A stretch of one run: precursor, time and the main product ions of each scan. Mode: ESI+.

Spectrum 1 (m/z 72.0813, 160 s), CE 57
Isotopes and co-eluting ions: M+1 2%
- 53.0392=5%
- 55.0548=100%
- 56.0500=11%
- 57.0579=44%
- 72.0813=75%

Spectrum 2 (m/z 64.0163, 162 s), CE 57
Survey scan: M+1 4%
- 50.0310=87%
- 51.6482=100%

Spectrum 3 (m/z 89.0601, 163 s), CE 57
- 61.9160=63%
- 67.6923=68%
- 72.0447=100%
- 82.1815=84%
- 82.7045=69%

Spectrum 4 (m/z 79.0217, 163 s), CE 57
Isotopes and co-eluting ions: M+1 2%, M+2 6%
- 61.0112=23%
- 62.0191=7%
- 62.9905=4%
- 63.9983=100%
- 79.0217=92%

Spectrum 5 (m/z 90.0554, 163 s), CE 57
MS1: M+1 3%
- 53.4579=20%
- 72.0812=100%
- 90.0554=31%

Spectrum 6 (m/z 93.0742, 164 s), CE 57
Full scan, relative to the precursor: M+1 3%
- 65.3899=100%
- 66.2673=100%
- 66.7586=99%

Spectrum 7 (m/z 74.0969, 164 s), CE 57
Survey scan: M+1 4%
- 56.0500=9%
- 57.0341=3%
- 57.0705=3%
- 69.0240=2%
- 74.0970=100%

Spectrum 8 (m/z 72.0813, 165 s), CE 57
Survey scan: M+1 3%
- 53.0392=5%
- 55.0548=100%
- 56.0501=11%
- 57.0579=45%
- 72.0813=75%

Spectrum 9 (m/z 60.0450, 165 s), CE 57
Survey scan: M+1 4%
- 50.0688=2%
- 60.0450=100%

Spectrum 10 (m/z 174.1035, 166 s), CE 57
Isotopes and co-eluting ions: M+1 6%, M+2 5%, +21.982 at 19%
- 59.0689=9%
- 60.0752=67%
- 61.0815=37%
- 69.0311=5%
- 75.0304=100%
- 76.0367=58%
- 77.0436=5%
- 79.0917=6%
- 81.0643=19%
- 100.8820=5%
- 106.0803=12%
- 107.0866=28%
- 146.0604=8%
- 156.0696=6%
- 157.0772=33%
- 174.1033=38%

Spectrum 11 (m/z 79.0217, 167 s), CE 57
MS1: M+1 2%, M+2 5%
- 61.0112=23%
- 62.0191=7%
- 63.9983=100%
- 79.0217=95%

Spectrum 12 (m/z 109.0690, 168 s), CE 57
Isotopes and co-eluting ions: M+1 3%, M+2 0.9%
- 63.0638=100%
- 91.0586=15%

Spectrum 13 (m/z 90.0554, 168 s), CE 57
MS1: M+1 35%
- 72.0812=100%
- 90.0554=55%

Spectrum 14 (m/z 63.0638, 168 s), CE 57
- 63.0638=100%
- 63.3081=1%

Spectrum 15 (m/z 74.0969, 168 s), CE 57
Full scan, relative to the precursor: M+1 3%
- 56.0501=10%
- 57.0342=2%
- 57.0705=5%
- 67.1348=2%
- 69.3181=2%
- 74.0970=100%

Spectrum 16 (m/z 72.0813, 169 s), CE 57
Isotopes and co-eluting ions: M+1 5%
- 53.0392=6%
- 55.0548=100%
- 56.0501=8%
- 57.0579=39%
- 72.0813=77%

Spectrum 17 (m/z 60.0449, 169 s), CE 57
- 51.4496=2%
- 54.1704=1%
- 56.2895=2%
- 60.0450=100%

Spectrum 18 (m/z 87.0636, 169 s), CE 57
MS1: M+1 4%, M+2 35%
- 53.8970=4%
- 59.0689=59%
- 70.0739=4%
- 87.0637=100%

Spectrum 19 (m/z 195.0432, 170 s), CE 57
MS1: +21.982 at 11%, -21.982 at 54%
- 62.9822=29%
- 89.0601=24%
- 177.0330=25%
- 178.0167=21%
- 195.0432=100%

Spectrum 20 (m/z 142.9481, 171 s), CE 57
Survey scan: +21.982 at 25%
- 51.0622=84%
- 59.2700=92%
- 93.8239=80%
- 97.9393=91%
- 98.0261=100%

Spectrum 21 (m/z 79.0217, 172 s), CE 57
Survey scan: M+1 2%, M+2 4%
- 61.0112=23%
- 62.0190=8%
- 63.9983=100%
- 79.0217=96%

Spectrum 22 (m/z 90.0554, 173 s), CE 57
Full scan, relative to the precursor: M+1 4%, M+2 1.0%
- 50.6987=34%
- 72.0811=100%
- 73.4509=29%
- 90.0551=91%

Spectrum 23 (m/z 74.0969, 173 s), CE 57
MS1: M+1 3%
- 53.2351=2%
- 56.0501=10%
- 57.0339=4%
- 57.0705=5%
- 58.2943=2%
- 62.2766=2%
- 74.0969=100%

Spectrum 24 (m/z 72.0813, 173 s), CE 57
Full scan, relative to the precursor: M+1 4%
- 53.0391=6%
- 55.0548=100%
- 56.0501=9%
- 57.0579=42%
- 72.0813=77%

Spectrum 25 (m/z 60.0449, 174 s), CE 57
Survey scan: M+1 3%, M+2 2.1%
- 52.5974=1%
- 60.0450=100%

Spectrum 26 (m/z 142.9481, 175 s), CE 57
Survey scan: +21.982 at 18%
- 51.5138=90%
- 54.5145=82%
- 55.5372=76%
- 60.9203=100%
- 77.7821=92%
- 116.0256=99%
- 126.4201=92%

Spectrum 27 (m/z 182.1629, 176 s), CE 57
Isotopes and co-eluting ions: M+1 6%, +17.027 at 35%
- 60.0562=24%
- 76.1033=6%
- 77.1095=100%
- 123.1147=20%
- 137.1414=8%
- 165.1364=6%
- 182.1629=45%

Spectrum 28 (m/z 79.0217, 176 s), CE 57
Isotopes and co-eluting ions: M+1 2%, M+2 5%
- 61.0112=23%
- 62.0190=7%
- 63.9983=100%
- 79.0216=94%

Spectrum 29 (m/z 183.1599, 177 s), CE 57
- 56.9428=7%
- 60.0562=35%
- 61.0533=7%
- 61.0596=6%
- 72.9376=5%
- 76.1033=5%
- 77.1097=75%
- 78.1129=100%
- 113.9640=7%
- 123.1147=10%
- 124.1183=25%
- 131.9743=7%
- 138.1456=12%
- 166.1402=10%

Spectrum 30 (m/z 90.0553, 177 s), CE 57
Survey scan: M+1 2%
- 72.0814=100%
- 90.0554=45%

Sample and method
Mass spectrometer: Thermo Q Exactive HF hybrid Orbitrap
Run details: run type: blank
Study: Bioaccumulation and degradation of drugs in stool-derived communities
